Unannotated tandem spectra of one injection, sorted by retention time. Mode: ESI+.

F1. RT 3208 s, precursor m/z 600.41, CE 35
very strong [over 70%]	508.30 582.33
strong [30 to 70%]	507.31 581.33
medium [10 to 30%]	221.27 222.28 391.37 392.41 420.41 564.28

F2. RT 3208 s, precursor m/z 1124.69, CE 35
very strong [over 70%]	1066.58
medium [10 to 30%]	1065.58 1106.64
weak [up to 10%]	864.44 994.59 995.63 1038.54 1095.79 1096.66 1105.66

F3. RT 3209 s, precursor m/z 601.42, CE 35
very strong [over 70%]	508.66 509.36 583.40
strong [30 to 70%]	582.33
medium [10 to 30%]	221.05 222.19 300.14 392.37 507.82 565.37

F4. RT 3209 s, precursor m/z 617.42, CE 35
very strong [over 70%]	599.32
strong [30 to 70%]	221.30
medium [10 to 30%]	203.17 286.33 287.34 391.48 409.32 525.30 581.38
weak [up to 10%]	301.37

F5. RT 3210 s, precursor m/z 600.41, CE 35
very strong [over 70%]	508.36 582.35
strong [30 to 70%]	507.33
medium [10 to 30%]	221.13 222.23 365.27 564.48 581.33
weak [up to 10%]	299.28 391.29

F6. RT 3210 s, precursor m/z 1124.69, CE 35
very strong [over 70%]	1066.58
medium [10 to 30%]	1065.60 1106.63
weak [up to 10%]	899.57 994.75 995.60 1037.83 1038.66 1096.55 1105.80

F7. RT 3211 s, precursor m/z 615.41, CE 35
very strong [over 70%]	523.35
strong [30 to 70%]	286.16 597.26
medium [10 to 30%]	221.06 377.10 505.21 579.32
weak [up to 10%]	233.24 285.26 407.30

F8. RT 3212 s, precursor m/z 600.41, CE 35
very strong [over 70%]	508.29
strong [30 to 70%]	507.32 582.41
medium [10 to 30%]	221.18 564.28 581.51
weak [up to 10%]	222.27 299.24 365.31 441.30

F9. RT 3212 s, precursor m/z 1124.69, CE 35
very strong [over 70%]	1066.57
medium [10 to 30%]	1106.61
weak [up to 10%]	864.54 899.63 949.68 995.58 1038.61 1062.68 1067.57 1096.67

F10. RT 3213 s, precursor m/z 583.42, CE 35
very strong [over 70%]	565.40
strong [30 to 70%]	491.33
medium [10 to 30%]	221.28 375.37 403.27 509.23
weak [up to 10%]	357.28 425.24 527.47 547.27

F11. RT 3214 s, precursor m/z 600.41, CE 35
very strong [over 70%]	508.34
strong [30 to 70%]	507.39 582.35
medium [10 to 30%]	221.18 222.22 564.39 581.29
weak [up to 10%]	299.32 392.29 520.40

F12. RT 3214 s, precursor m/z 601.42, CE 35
very strong [over 70%]	509.42 583.30
strong [30 to 70%]	508.48
medium [10 to 30%]	221.06 222.28 300.34 565.48 582.24
weak [up to 10%]	287.18 521.34

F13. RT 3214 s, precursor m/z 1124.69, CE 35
very strong [over 70%]	1066.57
medium [10 to 30%]	1106.63
weak [up to 10%]	864.63 899.57 994.49 995.61 1038.56 1062.78 1067.78 1096.74

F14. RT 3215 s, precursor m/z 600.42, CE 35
very strong [over 70%]	508.41
strong [30 to 70%]	582.34
medium [10 to 30%]	221.19 507.24 564.49
weak [up to 10%]	222.17 299.27 494.30 520.34 581.51

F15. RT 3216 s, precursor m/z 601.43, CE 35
very strong [over 70%]	509.34 583.37
strong [30 to 70%]	508.32
medium [10 to 30%]	221.13 222.18 565.24
weak [up to 10%]	209.19 223.27 281.07 365.26

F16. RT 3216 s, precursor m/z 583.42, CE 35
very strong [over 70%]	565.32
strong [30 to 70%]	491.29
medium [10 to 30%]	221.13 375.24 403.35 527.30 547.29
weak [up to 10%]	233.16 239.39 509.38

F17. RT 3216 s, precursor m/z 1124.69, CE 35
very strong [over 70%]	1066.55
medium [10 to 30%]	1106.62
weak [up to 10%]	864.40 994.71 995.57 1037.98 1038.68 1062.63 1067.58 1096.61

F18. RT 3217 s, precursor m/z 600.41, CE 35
very strong [over 70%]	508.36
strong [30 to 70%]	507.52 582.45
medium [10 to 30%]	221.23 520.25 581.60
weak [up to 10%]	207.24 222.21 378.35 564.41

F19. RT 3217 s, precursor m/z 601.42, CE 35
very strong [over 70%]	509.29 583.35
strong [30 to 70%]	508.39
medium [10 to 30%]	221.07 222.22 565.36 582.46
weak [up to 10%]	443.20 491.41 507.38

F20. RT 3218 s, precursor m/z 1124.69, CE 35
very strong [over 70%]	1066.68
medium [10 to 30%]	995.49 1066.05 1106.61
weak [up to 10%]	864.61 899.63 949.45 1038.64 1062.82 1096.73

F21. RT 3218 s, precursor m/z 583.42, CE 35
very strong [over 70%]	565.30
strong [30 to 70%]	491.42
medium [10 to 30%]	221.21 375.29 509.45 547.45
weak [up to 10%]	263.19 313.27 383.30 403.30

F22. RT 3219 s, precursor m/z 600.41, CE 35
very strong [over 70%]	508.35 582.33
strong [30 to 70%]	507.27 581.40
medium [10 to 30%]	209.26 221.21 365.26 377.24 564.35
weak [up to 10%]	391.22

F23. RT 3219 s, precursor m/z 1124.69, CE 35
very strong [over 70%]	1066.59
medium [10 to 30%]	1065.71 1106.64
weak [up to 10%]	864.48 949.46 994.53 995.56 1038.64 1096.61 1105.73

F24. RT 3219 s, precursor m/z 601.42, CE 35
very strong [over 70%]	509.36
strong [30 to 70%]	508.15 583.37
medium [10 to 30%]	222.24 582.34
weak [up to 10%]	221.20 353.20 393.31 521.46 565.42

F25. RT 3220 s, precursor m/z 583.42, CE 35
very strong [over 70%]	565.42
medium [10 to 30%]	221.21 375.23 491.34 547.25
weak [up to 10%]	195.21 311.42 357.24 403.18 509.38

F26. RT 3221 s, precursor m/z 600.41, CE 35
very strong [over 70%]	508.40
strong [30 to 70%]	507.40 582.43
medium [10 to 30%]	221.19 222.20 392.29
weak [up to 10%]	286.31 299.19 490.39 564.59

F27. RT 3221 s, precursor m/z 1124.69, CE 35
very strong [over 70%]	1066.55
medium [10 to 30%]	1106.62
weak [up to 10%]	864.52 899.09 949.57 994.62 995.67 1038.58 1067.66 1096.58

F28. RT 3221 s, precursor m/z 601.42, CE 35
very strong [over 70%]	509.29 583.26
strong [30 to 70%]	508.47
medium [10 to 30%]	221.32 222.27 352.37 353.36 392.40 521.26 565.56

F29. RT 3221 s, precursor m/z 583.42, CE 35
very strong [over 70%]	565.31
strong [30 to 70%]	491.26
medium [10 to 30%]	221.27 375.39 403.26 547.43
weak [up to 10%]	211.17 329.26 357.30 411.27

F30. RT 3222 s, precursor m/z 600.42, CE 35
very strong [over 70%]	508.39 582.16
strong [30 to 70%]	221.20 507.24
medium [10 to 30%]	222.26 378.33 564.21
weak [up to 10%]	235.24 247.36 374.38

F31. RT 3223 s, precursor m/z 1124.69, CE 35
very strong [over 70%]	1066.51
medium [10 to 30%]	1106.62
weak [up to 10%]	864.56 899.61 949.53 995.00 995.75 1038.67 1067.71 1096.54

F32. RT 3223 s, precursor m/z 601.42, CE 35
very strong [over 70%]	509.29 583.30
strong [30 to 70%]	508.41
medium [10 to 30%]	209.16 221.13 222.19 352.34 393.32 565.43 582.31

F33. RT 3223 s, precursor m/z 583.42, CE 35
very strong [over 70%]	565.32
medium [10 to 30%]	221.20 357.22 375.37 403.16 491.30 547.33
weak [up to 10%]	183.27 287.42 477.35

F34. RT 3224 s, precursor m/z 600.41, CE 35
very strong [over 70%]	508.34 582.46
strong [30 to 70%]	221.12 507.29
medium [10 to 30%]	222.21 223.38 352.25 420.28 432.37 581.56

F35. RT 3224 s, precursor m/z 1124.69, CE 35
very strong [over 70%]	1066.55
medium [10 to 30%]	1106.61
weak [up to 10%]	899.45 949.27 994.85 995.59 1038.59 1062.62 1067.63 1096.69

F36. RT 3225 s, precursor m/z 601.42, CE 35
very strong [over 70%]	509.29 583.35
strong [30 to 70%]	508.30
medium [10 to 30%]	221.37 222.31 223.21 234.22 521.29 545.43 582.74

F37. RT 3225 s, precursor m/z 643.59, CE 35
very strong [over 70%]	625.27
strong [30 to 70%]	626.30
medium [10 to 30%]	221.22 277.12 431.34 551.28 597.33 599.36
weak [up to 10%]	371.32 582.99

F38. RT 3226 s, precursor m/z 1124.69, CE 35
very strong [over 70%]	1066.56
medium [10 to 30%]	1106.59
weak [up to 10%]	864.56 949.57 994.97 995.69 1038.70 1065.73 1067.46 1096.63

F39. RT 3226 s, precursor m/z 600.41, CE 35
very strong [over 70%]	508.38 582.41
strong [30 to 70%]	221.24 507.42 581.39
medium [10 to 30%]	222.31 391.25 392.30 420.37 564.41

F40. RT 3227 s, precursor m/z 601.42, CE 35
very strong [over 70%]	583.29
strong [30 to 70%]	509.41
medium [10 to 30%]	207.25 209.17 221.26 222.30 392.09 508.43 545.18 565.43

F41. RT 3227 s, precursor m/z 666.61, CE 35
very strong [over 70%]	500.42
strong [30 to 70%]	267.19 431.26 501.21 513.29 521.48 616.31
medium [10 to 30%]	232.86 381.70 611.30

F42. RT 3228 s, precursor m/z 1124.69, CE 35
very strong [over 70%]	1066.52
medium [10 to 30%]	1106.66
weak [up to 10%]	864.60 949.66 994.74 995.57 1038.61 1062.78 1067.59 1096.74

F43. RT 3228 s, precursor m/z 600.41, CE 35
very strong [over 70%]	582.33
strong [30 to 70%]	221.23 507.47 508.40
medium [10 to 30%]	222.24 377.31 392.28 420.23 432.31 581.34

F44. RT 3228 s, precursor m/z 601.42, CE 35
very strong [over 70%]	583.35
strong [30 to 70%]	509.46
medium [10 to 30%]	221.89 379.24 507.67 508.65
weak [up to 10%]	220.88 222.81 392.34 432.39

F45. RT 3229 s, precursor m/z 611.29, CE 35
very strong [over 70%]	399.32 449.24 450.17
strong [30 to 70%]	397.22 398.26 579.32
medium [10 to 30%]	195.09 438.03 448.30
weak [up to 10%]	437.10

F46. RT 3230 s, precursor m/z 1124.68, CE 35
very strong [over 70%]	1066.53
medium [10 to 30%]	1106.64
weak [up to 10%]	864.47 949.46 995.40 1022.51 1038.83 1062.62 1067.50 1096.70

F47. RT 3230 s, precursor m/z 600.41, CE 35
very strong [over 70%]	582.46
strong [30 to 70%]	221.10 508.37
medium [10 to 30%]	222.21 392.41 420.47 432.43 507.30 564.41 581.67

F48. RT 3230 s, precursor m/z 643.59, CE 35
very strong [over 70%]	625.29
medium [10 to 30%]	431.10 478.31 626.28
weak [up to 10%]	378.44 389.33 399.67 427.17 532.47 597.49

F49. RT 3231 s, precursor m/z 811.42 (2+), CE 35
very strong [over 70%]	736.92
strong [30 to 70%]	680.16
medium [10 to 30%]	666.22 680.90 722.80 788.37 793.62 1165.49
weak [up to 10%]	1164.48 1166.56

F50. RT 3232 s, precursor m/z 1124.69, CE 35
very strong [over 70%]	1066.66
strong [30 to 70%]	1066.03
medium [10 to 30%]	1106.64
weak [up to 10%]	864.58 899.50 995.62 1038.65 1062.60 1096.65 1106.02

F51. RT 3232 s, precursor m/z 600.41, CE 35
very strong [over 70%]	582.39
strong [30 to 70%]	221.17 508.37 581.53
medium [10 to 30%]	209.27 222.09 391.39 392.43 507.33 564.37

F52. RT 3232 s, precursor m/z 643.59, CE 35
very strong [over 70%]	625.30
medium [10 to 30%]	431.29 478.30
weak [up to 10%]	401.52 413.58 532.44 551.43 561.44 615.42 626.50

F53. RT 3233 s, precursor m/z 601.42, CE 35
very strong [over 70%]	583.29
strong [30 to 70%]	509.42
medium [10 to 30%]	221.22 222.34 300.25 392.38 508.35 521.42 543.24 565.45

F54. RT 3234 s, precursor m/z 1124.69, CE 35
very strong [over 70%]	1066.60
medium [10 to 30%]	1065.84 1106.61
weak [up to 10%]	864.45 994.76 995.59 1038.58 1062.72 1067.43 1096.59

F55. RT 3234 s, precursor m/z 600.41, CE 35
very strong [over 70%]	582.33
strong [30 to 70%]	221.15 508.33 581.36
medium [10 to 30%]	222.19 392.29 420.37 432.21 507.28 564.09

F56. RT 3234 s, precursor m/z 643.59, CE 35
very strong [over 70%]	625.27
strong [30 to 70%]	626.41
medium [10 to 30%]	431.37 432.18 478.04 615.07 630.32
weak [up to 10%]	400.28 583.15 609.68

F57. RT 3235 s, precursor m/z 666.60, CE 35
very strong [over 70%]	501.35
strong [30 to 70%]	367.54 371.21 437.29 498.91 500.18 580.41 620.84 658.06
medium [10 to 30%]	630.07

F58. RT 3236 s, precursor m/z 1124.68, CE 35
very strong [over 70%]	1066.66
medium [10 to 30%]	1066.00 1106.59
weak [up to 10%]	864.58 949.60 995.65 1038.70 1062.59 1067.67 1096.77

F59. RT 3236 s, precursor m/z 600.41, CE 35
very strong [over 70%]	582.38
strong [30 to 70%]	508.29
medium [10 to 30%]	209.23 221.24 222.32 378.34 432.39 507.15 542.50 564.33

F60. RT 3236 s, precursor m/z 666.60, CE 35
very strong [over 70%]	500.84
medium [10 to 30%]	353.55 395.10 397.49 414.02 436.90 501.88 553.49 606.52 649.60

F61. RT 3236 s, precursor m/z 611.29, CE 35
very strong [over 70%]	398.25 399.21 449.25 450.20
strong [30 to 70%]	397.27 579.29
medium [10 to 30%]	195.23 369.26 438.18 448.26

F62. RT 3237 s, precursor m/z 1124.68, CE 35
very strong [over 70%]	1066.61
strong [30 to 70%]	1065.67
medium [10 to 30%]	1106.64
weak [up to 10%]	864.46 994.54 995.55 1038.63 1095.62 1096.71 1105.64

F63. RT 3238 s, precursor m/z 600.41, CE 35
very strong [over 70%]	582.37
strong [30 to 70%]	221.20 508.38 581.59
medium [10 to 30%]	222.24 419.42 432.27 507.59 520.25 564.44

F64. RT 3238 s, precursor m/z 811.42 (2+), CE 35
very strong [over 70%]	736.77
strong [30 to 70%]	680.21 737.44
medium [10 to 30%]	666.25 681.01 722.77 788.29 793.52 1165.55
weak [up to 10%]	788.99

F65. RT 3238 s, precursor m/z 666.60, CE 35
very strong [over 70%]	648.91 657.83
strong [30 to 70%]	354.64 400.94 470.51 499.64 500.97 521.88 567.33 607.45

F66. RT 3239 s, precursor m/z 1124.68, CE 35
very strong [over 70%]	1066.52
medium [10 to 30%]	1106.59
weak [up to 10%]	864.46 899.56 949.36 995.62 1038.66 1062.61 1067.60 1096.69

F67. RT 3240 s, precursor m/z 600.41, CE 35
very strong [over 70%]	582.32
strong [30 to 70%]	221.11 508.38
medium [10 to 30%]	222.29 420.41 507.38 542.32 544.40 564.44 581.52

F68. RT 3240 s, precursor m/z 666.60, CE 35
very strong [over 70%]	501.07
strong [30 to 70%]	411.23 541.09 553.29
medium [10 to 30%]	358.12 363.71 437.54 539.29 621.31 648.28

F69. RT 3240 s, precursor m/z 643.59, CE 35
very strong [over 70%]	625.19
strong [30 to 70%]	431.18
medium [10 to 30%]	413.19 429.23 448.14 616.04 626.21
weak [up to 10%]	329.27 565.96 628.47

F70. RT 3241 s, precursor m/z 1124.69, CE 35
very strong [over 70%]	1066.52
medium [10 to 30%]	1106.59
weak [up to 10%]	864.42 899.61 995.52 1038.59 1062.76 1067.60 1096.59

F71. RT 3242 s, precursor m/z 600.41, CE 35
very strong [over 70%]	582.35
strong [30 to 70%]	221.10 508.44
medium [10 to 30%]	222.22 391.17 392.27 420.43 432.24 507.28 581.56

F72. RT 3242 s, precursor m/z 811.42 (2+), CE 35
very strong [over 70%]	736.71
strong [30 to 70%]	680.50 737.43
medium [10 to 30%]	666.55 679.74 722.78 788.44 1066.42 1164.45 1165.53

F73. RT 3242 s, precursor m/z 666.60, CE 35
very strong [over 70%]	500.62 501.52
strong [30 to 70%]	607.08 610.11 657.27
medium [10 to 30%]	384.36 433.99 634.41 636.35 649.78

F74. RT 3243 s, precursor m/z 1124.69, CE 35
very strong [over 70%]	1066.62
strong [30 to 70%]	1106.57
medium [10 to 30%]	1065.99
weak [up to 10%]	864.39 899.52 995.64 1038.32 1062.63 1067.77 1096.50

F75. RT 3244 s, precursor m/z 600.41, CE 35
very strong [over 70%]	508.36 582.36
strong [30 to 70%]	221.16
medium [10 to 30%]	222.25 299.21 377.35 432.21 507.33 564.46 581.38

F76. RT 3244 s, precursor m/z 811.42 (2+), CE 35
very strong [over 70%]	736.74
strong [30 to 70%]	680.16 737.43
medium [10 to 30%]	666.31 680.98 722.91 788.55 1164.80 1165.57 1222.50

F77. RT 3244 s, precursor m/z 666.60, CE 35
very strong [over 70%]	501.02
strong [30 to 70%]	501.82 530.03 648.45 649.22 657.84
medium [10 to 30%]	344.36 474.61 554.21 634.45

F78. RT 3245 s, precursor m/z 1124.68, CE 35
very strong [over 70%]	1066.49
medium [10 to 30%]	1106.68
weak [up to 10%]	864.51 899.56 949.55 995.60 1038.61 1062.71 1096.72 1106.01

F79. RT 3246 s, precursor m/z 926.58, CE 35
very strong [over 70%]	794.41 907.61
strong [30 to 70%]	486.30 511.21 523.15 647.37 800.79
medium [10 to 30%]	315.61 519.60 608.35

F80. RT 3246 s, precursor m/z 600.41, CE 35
very strong [over 70%]	508.35 582.35
strong [30 to 70%]	221.25 507.49 581.53
medium [10 to 30%]	365.17 378.37 392.33 419.40 544.42

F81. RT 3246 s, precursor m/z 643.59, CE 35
very strong [over 70%]	625.20
strong [30 to 70%]	431.32
medium [10 to 30%]	478.27 597.51 626.39
weak [up to 10%]	413.22 430.27 479.26 486.39 599.69

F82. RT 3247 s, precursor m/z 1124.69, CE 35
very strong [over 70%]	1066.67
strong [30 to 70%]	1066.06 1106.56
weak [up to 10%]	864.53 899.56 995.11 995.76 1038.64 1067.66 1096.54

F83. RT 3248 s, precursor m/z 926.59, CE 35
very strong [over 70%]	646.67 648.07 838.78 897.84
strong [30 to 70%]	374.35 543.46 607.06 647.42 800.38 879.80

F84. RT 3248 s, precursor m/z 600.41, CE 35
very strong [over 70%]	508.40 582.37
strong [30 to 70%]	221.12
medium [10 to 30%]	222.09 365.29 392.34 442.08 507.44 564.42 581.56

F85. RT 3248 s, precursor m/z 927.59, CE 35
very strong [over 70%]	285.08 586.22 867.64 909.79
strong [30 to 70%]	523.64 624.13
medium [10 to 30%]	670.94 803.42 842.23 897.61

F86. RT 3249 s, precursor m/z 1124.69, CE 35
very strong [over 70%]	1066.53
medium [10 to 30%]	1106.60
weak [up to 10%]	864.57 899.62 949.52 995.56 1038.73 1062.72 1067.68 1096.64

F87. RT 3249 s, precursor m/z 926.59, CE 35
very strong [over 70%]	538.53 588.07 787.37 839.03
strong [30 to 70%]	381.18 504.46 567.72 583.38 612.28 665.14

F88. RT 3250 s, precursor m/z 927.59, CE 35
very strong [over 70%]	325.33 641.47 786.79 839.57
strong [30 to 70%]	327.21 511.45 623.44 647.45 870.17
medium [10 to 30%]	628.66

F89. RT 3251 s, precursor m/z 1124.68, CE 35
very strong [over 70%]	1066.63
strong [30 to 70%]	1065.81
medium [10 to 30%]	1106.63
weak [up to 10%]	864.53 994.57 995.57 1038.62 1062.67 1096.62 1105.83

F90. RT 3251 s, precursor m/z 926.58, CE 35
very strong [over 70%]	862.51
strong [30 to 70%]	647.57 729.42 919.53
medium [10 to 30%]	585.28 642.35

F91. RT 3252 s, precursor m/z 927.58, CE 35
very strong [over 70%]	586.55 899.02
strong [30 to 70%]	520.95 651.47 784.23
medium [10 to 30%]	673.37 681.48 883.56

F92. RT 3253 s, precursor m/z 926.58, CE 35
very strong [over 70%]	585.24
medium [10 to 30%]	464.38 522.40 821.28 882.40 894.86 910.24
weak [up to 10%]	474.90 908.73

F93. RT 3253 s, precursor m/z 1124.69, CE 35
very strong [over 70%]	1066.55
medium [10 to 30%]	1106.63
weak [up to 10%]	864.51 899.30 949.66 995.50 1038.53 1067.60 1096.68

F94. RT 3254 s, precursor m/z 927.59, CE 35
very strong [over 70%]	512.16 725.22 852.66

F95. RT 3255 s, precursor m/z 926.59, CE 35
very strong [over 70%]	626.67
strong [30 to 70%]	596.42
medium [10 to 30%]	855.60 911.03

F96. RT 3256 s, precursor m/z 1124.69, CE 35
very strong [over 70%]	1066.63
medium [10 to 30%]	1065.93 1106.67
weak [up to 10%]	864.57 949.62 994.60 995.60 1038.45 1096.67 1106.01

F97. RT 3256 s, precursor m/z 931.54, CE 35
very strong [over 70%]	653.34 681.27
weak [up to 10%]	347.18 405.17 491.35 519.29 682.36 769.46

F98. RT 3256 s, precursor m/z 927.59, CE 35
very strong [over 70%]	661.07
strong [30 to 70%]	641.74 867.63
medium [10 to 30%]	442.37 813.46

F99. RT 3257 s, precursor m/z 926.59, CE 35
very strong [over 70%]	804.00 907.84
strong [30 to 70%]	380.30 585.40 800.82 808.52 839.00

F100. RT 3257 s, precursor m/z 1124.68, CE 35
very strong [over 70%]	1066.59
medium [10 to 30%]	1065.89 1106.61
weak [up to 10%]	863.45 864.42 995.70 1038.55 1062.68 1067.46 1096.61

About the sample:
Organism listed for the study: Spinacia oleracea
MS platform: LTQ-FT (Thermo Fisher Scientific)
Sample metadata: tissue: leaf; cultivar: Nihon; organism: Spinacia oleracea
Dataset: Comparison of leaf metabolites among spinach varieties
